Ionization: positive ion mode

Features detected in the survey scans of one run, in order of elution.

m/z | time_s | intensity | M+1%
112.967 | 518 | 1.7e1 | -
181.934 | 518 | 1.7e1 | -
179.005 | 518 | 1.7e1 | -
100.960 | 518 | 1.1e1 | -
124.966 | 518 | 9.8e0 | -
109.521 | 518 | 4.1e0 | -
111.527 | 519 | 1.7e1 | -
147.951 | 519 | 1.7e1 | -
228.204 | 519 | 7.1e0 | -
118.969 | 520 | 1.3e1 | -
300.880 | 520 | 1.2e1 | -
158.015 | 521 | 1.1e1 | -
211.439 | 521 | 9.1e0 | -
285.860 | 521 | 8.8e0 | -
131.984 | 521 | 4.1e0 | -
114.977 | 522 | 2.1e1 | -
181.938 | 522 | 1.2e1 | -
300.885 | 522 | 1.1e1 | -
113.023 | 522 | 8.1e0 | -
121.075 | 522 | 4.9e0 | -
130.976 | 523 | 1.8e1 | -
153.969 | 523 | 1.6e1 | -
189.935 | 523 | 1.1e1 | -
180.002 | 523 | 4.1e0 | -
108.966 | 524 | 1.9e1 | -
100.440 | 524 | 6.9e0 | -
143.002 | 525 | 1.9e1 | -
349.282 | 525 | 1.2e1 | -
125.973 | 527 | 2.8e1 | -
112.970 | 527 | 2.2e1 | -
144.980 | 527 | 7.1e0 | -
154.979 | 528 | 2.5e1 | -
182.973 | 528 | 2.4e1 | -
184.934 | 528 | 2.2e1 | -
101.068 | 528 | 7.2e0 | -
149.997 | 528 | 4.1e0 | -
135.980 | 529 | 1.9e1 | -
298.106 | 529 | 4.1e0 | -
241.902 | 530 | 1.1e1 | -
114.967 | 532 | 2.2e1 | -
244.913 | 532 | 6.1e0 | -
146.967 | 532 | 5.1e0 | -
288.308 | 533 | 1.8e1 | -
119.965 | 533 | 1.2e1 | -
245.895 | 533 | 1.2e1 | -
133.935 | 533 | 6.1e0 | -
118.969 | 534 | 8.5e0 | -
409.002 | 534 | 4.1e0 | -
211.944 | 534 | 3.0e0 | -
108.524 | 536 | 1.2e1 | -
149.944 | 536 | 1.1e1 | -
128.040 | 536 | 7.4e0 | -
100.370 | 536 | 7.1e0 | -
195.926 | 536 | 4.1e0 | -
161.980 | 537 | 9.1e0 | -
186.934 | 538 | 1.4e1 | -
171.161 | 538 | 9.1e0 | -
108.918 | 538 | 7.1e0 | -
102.016 | 539 | 9.1e0 | -
154.976 | 540 | 2.6e1 | -
184.938 | 540 | 1.6e1 | -
103.968 | 540 | 6.1e0 | -
101.329 | 540 | 4.1e0 | -
102.515 | 541 | 2.5e1 | -
101.073 | 541 | 8.1e0 | -
259.865 | 541 | 7.1e0 | -
111.978 | 542 | 8.1e0 | -
128.036 | 543 | 6.4e0 | -
147.078 | 544 | 2.0e1 | -
430.245 | 544 | 1.1e1 | -
627.057 | 544 | 9.1e0 | -
153.136 | 544 | 9.1e0 | -
293.048 | 545 | 1.8e1 | -
108.912 | 545 | 5.1e0 | -
512.093 | 546 | 2.3e1 | -
326.057 | 546 | 2.0e1 | -
108.970 | 546 | 1.7e1 | -
248.025 | 546 | 1.5e1 | -
145.066 | 546 | 6.0e0 | -
385.190 | 547 | 2.3e1 | -
511.095 | 547 | 1.5e1 | -
306.910 | 547 | 6.1e0 | -
606.052 | 547 | 4.1e0 | -
116.979 | 548 | 1.3e1 | -
129.064 | 548 | 1.1e1 | -
185.997 | 548 | 1.1e1 | -
149.035 | 548 | 9.1e0 | -
153.966 | 548 | 9.1e0 | -
182.974 | 549 | 2.2e1 | -
780.208 | 549 | 1.3e1 | -
119.966 | 549 | 1.3e1 | -
832.308 | 549 | 1.0e1 | -
370.192 | 550 | 2.3e1 | -
366.066 | 550 | 2.1e1 | -
483.128 | 550 | 2.1e1 | -
288.312 | 550 | 2.0e1 | -
108.522 | 550 | 1.4e1 | -
158.012 | 550 | 1.3e1 | -
267.913 | 550 | 1.3e1 | -
131.984 | 550 | 5.5e0 | -
